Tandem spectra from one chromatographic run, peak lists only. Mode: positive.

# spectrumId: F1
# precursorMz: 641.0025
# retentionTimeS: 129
# m/e,Relative intensity
455.986,8
518.000,7
538.015,6
540.010,6
582.006,7
602.023,100
603.021,16
641.006,13
//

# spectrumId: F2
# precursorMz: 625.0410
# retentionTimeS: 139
# m/e,Relative intensity
475.993,2
477.988,4
540.005,10
558.017,3
622.029,100
623.032,17
//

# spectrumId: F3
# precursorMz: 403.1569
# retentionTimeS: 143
# m/e,Relative intensity
202.109,15
359.243,5
403.157,100
//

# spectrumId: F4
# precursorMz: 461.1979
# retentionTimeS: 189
# m/e,Relative intensity
89.062,4
133.084,5
459.184,37
461.199,100
//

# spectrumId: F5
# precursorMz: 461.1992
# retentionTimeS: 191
# m/e,Relative intensity
459.183,19
461.199,100
//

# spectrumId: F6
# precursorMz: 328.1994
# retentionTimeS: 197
# m/e,Relative intensity
81.071,13
84.083,9
100.082,5
101.025,5
102.091,16
115.038,10
123.118,30
143.093,12
145.049,58
146.052,5
156.099,5
159.063,5
202.107,100
203.108,7
216.124,28
228.124,10
324.215,6
//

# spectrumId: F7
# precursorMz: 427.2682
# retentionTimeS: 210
# m/e,Relative intensity
99.046,10
102.096,7
115.038,14
123.117,19
124.122,5
143.092,6
159.065,34
184.138,6
202.109,12
216.122,100
217.123,6
242.137,9
425.252,5
//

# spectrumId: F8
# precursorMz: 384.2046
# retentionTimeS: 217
# m/e,Relative intensity
143.093,13
145.049,18
202.105,40
251.080,10
290.006,10
331.212,16
381.182,11
381.695,21
384.202,100
//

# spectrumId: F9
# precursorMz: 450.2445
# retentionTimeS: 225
# m/e,Relative intensity
89.063,8
145.049,5
155.072,6
177.110,9
218.099,6
251.083,5
277.093,9
341.234,6
447.237,30
447.736,27
448.238,6
450.244,100
//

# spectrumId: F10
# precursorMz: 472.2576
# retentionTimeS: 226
# m/e,Relative intensity
89.062,4
102.092,27
123.116,10
128.108,4
133.085,4
144.078,7
155.070,8
174.072,3
177.109,5
182.025,8
202.105,3
221.134,3
238.087,3
251.077,3
323.100,3
403.190,5
469.248,14
469.335,4
469.751,11
470.250,4
472.257,100
//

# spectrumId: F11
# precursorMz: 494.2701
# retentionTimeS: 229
# m/e,Relative intensity
89.063,5
133.087,3
144.078,5
177.111,4
202.110,5
228.119,3
491.264,12
491.765,6
492.259,4
494.270,100
//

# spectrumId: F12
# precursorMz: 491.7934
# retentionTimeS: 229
# m/e,Relative intensity
89.062,63
102.092,100
123.118,29
133.086,87
144.078,32
177.110,46
489.316,68
//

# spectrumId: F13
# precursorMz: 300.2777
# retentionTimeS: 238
# m/e,Relative intensity
58.071,7
81.071,5
84.082,5
102.093,3
123.117,4
124.113,4
127.073,5
140.143,100
141.146,9
145.046,3
171.126,16
202.106,7
208.176,4
209.149,57
210.152,5
235.166,64
236.170,12
259.166,9
261.181,16
262.183,4
263.733,9
264.235,6
275.198,25
276.199,4
300.281,6
//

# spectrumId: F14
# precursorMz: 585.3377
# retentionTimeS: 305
# m/e,Relative intensity
95.086,3
102.093,3
115.039,4
123.117,15
124.119,3
159.066,8
162.071,3
176.090,6
184.072,4
202.106,7
216.122,100
217.124,13
242.139,4
324.217,4
371.220,14
372.219,8
558.017,14
585.335,29
//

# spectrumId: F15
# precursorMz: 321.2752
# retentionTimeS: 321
# m/e,Relative intensity
127.071,2
139.073,8
209.150,100
210.152,15
321.275,18
//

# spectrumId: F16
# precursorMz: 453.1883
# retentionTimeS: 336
# m/e,Relative intensity
184.074,11
453.187,100
//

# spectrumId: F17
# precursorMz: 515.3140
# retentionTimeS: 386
# m/e,Relative intensity
86.098,8
104.108,42
146.982,23
184.073,7
313.274,25
314.278,6
415.222,3
449.192,2
459.248,100
460.252,16
478.262,2
478.327,7
479.331,2
515.317,3
//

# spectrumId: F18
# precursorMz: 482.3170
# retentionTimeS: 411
# m/e,Relative intensity
244.084,3
283.263,100
284.266,21
285.271,3
339.289,3
341.305,13
342.309,4
482.314,4
//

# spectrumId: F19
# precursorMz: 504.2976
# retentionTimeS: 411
# m/e,Relative intensity
102.092,11
142.084,2
184.073,4
283.262,100
284.266,21
285.270,2
341.306,5
380.315,5
504.297,21
//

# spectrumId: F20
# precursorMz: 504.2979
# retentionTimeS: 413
# m/e,Relative intensity
102.092,10
104.107,16
120.966,4
124.998,3
164.009,5
184.073,23
283.204,3
283.263,100
284.266,21
285.267,5
339.287,3
341.305,8
380.313,5
381.317,3
459.257,3
461.262,3
504.295,27
//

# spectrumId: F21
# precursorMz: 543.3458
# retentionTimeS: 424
# m/e,Relative intensity
86.099,3
104.107,31
146.981,11
184.073,4
341.305,19
342.312,5
487.279,100
488.282,16
506.356,3
//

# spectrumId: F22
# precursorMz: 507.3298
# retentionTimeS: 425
# m/e,Relative intensity
95.084,4
120.964,4
124.999,4
155.069,4
184.070,11
195.004,4
309.277,16
311.294,48
312.293,9
341.307,9
342.311,7
367.318,19
368.323,6
443.250,5
461.267,25
462.269,18
504.254,4
504.305,5
504.426,4
505.280,5
505.429,6
507.329,100
//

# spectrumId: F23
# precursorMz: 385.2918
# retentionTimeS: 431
# m/e,Relative intensity
283.263,38
284.264,9
310.316,2
385.292,100
//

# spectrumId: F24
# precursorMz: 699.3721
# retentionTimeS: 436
# m/e,Relative intensity
85.104,2
97.102,4
99.044,7
173.079,4
184.073,39
185.075,5
267.270,4
339.289,9
341.306,8
395.315,6
439.252,3
439.341,100
440.347,34
441.344,4
463.340,3
//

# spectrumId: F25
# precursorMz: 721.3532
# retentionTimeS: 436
# m/e,Relative intensity
124.997,3
184.073,100
185.075,5
265.006,2
270.319,2
283.018,33
341.301,2
361.273,2
439.343,6
461.323,17
462.329,4
537.373,3
719.451,5
721.354,18
//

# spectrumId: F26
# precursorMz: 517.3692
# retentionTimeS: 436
# m/e,Relative intensity
184.074,6
297.278,6
517.371,100
//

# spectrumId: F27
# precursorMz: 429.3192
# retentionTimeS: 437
# m/e,Relative intensity
85.027,5
173.096,4
184.074,15
309.280,7
311.295,6
429.319,100
//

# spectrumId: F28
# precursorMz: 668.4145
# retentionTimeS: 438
# m/e,Relative intensity
125.003,2
137.060,14
180.099,3
184.072,100
185.076,7
211.092,2
216.123,2
267.268,5
311.291,3
341.300,6
342.306,2
477.358,56
478.359,21
479.359,4
480.368,2
483.370,5
665.419,3
665.451,3
666.389,3
//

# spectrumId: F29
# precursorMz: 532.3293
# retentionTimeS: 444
# m/e,Relative intensity
102.092,11
222.041,2
311.229,3
311.294,100
312.294,17
313.293,2
408.345,7
409.353,2
473.299,4
532.329,35
//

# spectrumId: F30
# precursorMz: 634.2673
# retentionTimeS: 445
# m/e,Relative intensity
142.938,4
184.073,31
185.075,3
197.079,4
204.030,13
244.020,2
311.294,100
312.297,21
313.299,4
341.302,3
368.353,15
369.355,5
453.352,3
477.362,4
491.376,3
510.285,40
511.286,12
512.282,3
634.265,42
//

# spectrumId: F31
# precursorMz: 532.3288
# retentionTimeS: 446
# m/e,Relative intensity
102.092,15
184.074,8
311.294,100
312.298,13
408.344,5
409.348,3
461.261,4
532.328,35
//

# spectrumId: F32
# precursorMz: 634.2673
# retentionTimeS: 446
# m/e,Relative intensity
137.060,4
137.136,2
142.939,7
184.073,45
185.079,4
197.083,3
204.030,17
311.294,100
312.298,21
313.301,3
341.301,3
364.266,5
368.351,17
369.357,4
477.359,7
493.391,5
495.367,3
497.386,3
510.284,39
511.287,10
512.286,3
534.339,3
634.266,36
//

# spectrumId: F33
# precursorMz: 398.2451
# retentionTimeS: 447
# m/e,Relative intensity
86.097,4
125.002,4
184.074,7
297.279,18
337.202,11
398.244,100
//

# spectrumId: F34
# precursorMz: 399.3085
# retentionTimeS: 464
# m/e,Relative intensity
131.086,4
147.118,3
171.115,3
175.014,3
184.076,4
311.294,75
312.298,13
339.222,4
379.302,4
399.308,100
//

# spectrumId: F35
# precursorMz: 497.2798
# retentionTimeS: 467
# m/e,Relative intensity
184.072,8
371.266,4
380.269,3
385.150,4
441.217,23
442.220,13
494.567,11
495.566,6
497.280,100
//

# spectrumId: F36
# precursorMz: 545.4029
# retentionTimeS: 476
# m/e,Relative intensity
184.071,4
311.296,7
543.329,3
545.404,100
//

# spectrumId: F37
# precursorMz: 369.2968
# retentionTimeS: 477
# m/e,Relative intensity
184.076,2
311.242,2
311.294,57
312.296,13
369.298,100
//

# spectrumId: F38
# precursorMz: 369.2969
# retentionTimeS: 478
# m/e,Relative intensity
311.294,75
312.298,13
369.297,100
//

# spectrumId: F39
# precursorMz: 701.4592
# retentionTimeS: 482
# m/e,Relative intensity
146.982,3
184.073,100
185.075,6
339.290,6
517.388,13
518.390,4
641.379,13
642.378,3
699.441,3
701.460,34
//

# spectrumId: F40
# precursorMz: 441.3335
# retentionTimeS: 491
# m/e,Relative intensity
184.069,4
311.293,15
341.302,3
438.504,16
439.510,6
441.334,100
//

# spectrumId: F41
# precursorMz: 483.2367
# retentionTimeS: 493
# m/e,Relative intensity
85.029,6
142.938,49
329.234,4
341.300,5
480.547,18
481.548,7
483.235,100
//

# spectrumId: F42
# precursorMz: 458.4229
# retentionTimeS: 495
# m/e,Relative intensity
140.066,7
144.101,5
184.075,7
325.310,5
339.326,100
340.328,32
341.331,5
456.400,11
458.421,17
//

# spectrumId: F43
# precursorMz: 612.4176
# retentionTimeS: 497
# m/e,Relative intensity
184.073,6
255.231,7
283.264,9
447.293,3
612.416,100
//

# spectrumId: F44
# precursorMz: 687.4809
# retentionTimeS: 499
# m/e,Relative intensity
146.980,1
184.072,30
185.077,1
317.208,2
335.219,7
336.220,1
341.302,1
375.249,2
391.242,3
503.410,3
504.380,2
545.410,2
547.369,1
547.434,4
548.439,1
627.360,1
627.399,2
669.475,2
684.396,1
684.450,5
685.354,1
685.462,26
687.481,100
//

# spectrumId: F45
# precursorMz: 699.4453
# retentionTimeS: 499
# m/e,Relative intensity
86.099,2
124.999,3
146.982,2
184.072,100
185.074,4
313.270,2
333.203,10
339.289,11
389.229,6
517.391,2
577.519,3
699.445,99
//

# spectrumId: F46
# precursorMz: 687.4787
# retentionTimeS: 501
# m/e,Relative intensity
184.073,36
317.208,8
319.221,2
335.219,7
336.220,3
373.233,2
375.243,2
391.253,7
546.424,3
573.369,2
684.445,9
685.465,98
685.967,22
687.482,100
//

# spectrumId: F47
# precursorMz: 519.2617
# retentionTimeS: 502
# m/e,Relative intensity
184.074,5
363.173,4
516.400,15
517.390,4
519.262,100
//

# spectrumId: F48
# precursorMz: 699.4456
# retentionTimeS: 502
# m/e,Relative intensity
86.097,2
184.073,100
185.075,3
333.204,4
339.288,14
389.230,3
697.425,3
699.446,62
//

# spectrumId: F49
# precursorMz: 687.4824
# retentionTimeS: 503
# m/e,Relative intensity
184.072,11
317.208,4
335.215,4
373.236,2
391.246,5
684.437,4
685.466,100
685.966,15
687.481,72
//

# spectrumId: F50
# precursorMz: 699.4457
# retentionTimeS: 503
# m/e,Relative intensity
125.000,4
184.073,100
185.075,3
313.275,3
333.205,3
339.290,13
364.260,2
389.224,2
699.445,55
//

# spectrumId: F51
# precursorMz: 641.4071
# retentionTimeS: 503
# m/e,Relative intensity
283.260,2
311.296,2
638.391,2
639.392,27
641.408,100
//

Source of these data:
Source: Mus musculus
MS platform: impact
Study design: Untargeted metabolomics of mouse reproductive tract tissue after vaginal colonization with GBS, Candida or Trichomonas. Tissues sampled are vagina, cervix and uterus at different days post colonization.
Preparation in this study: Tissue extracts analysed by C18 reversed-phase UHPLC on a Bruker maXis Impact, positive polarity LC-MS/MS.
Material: uterus
Treatment: Candida colonization
Method: C18 RP-UHPLC positive maXis Impact
Tags: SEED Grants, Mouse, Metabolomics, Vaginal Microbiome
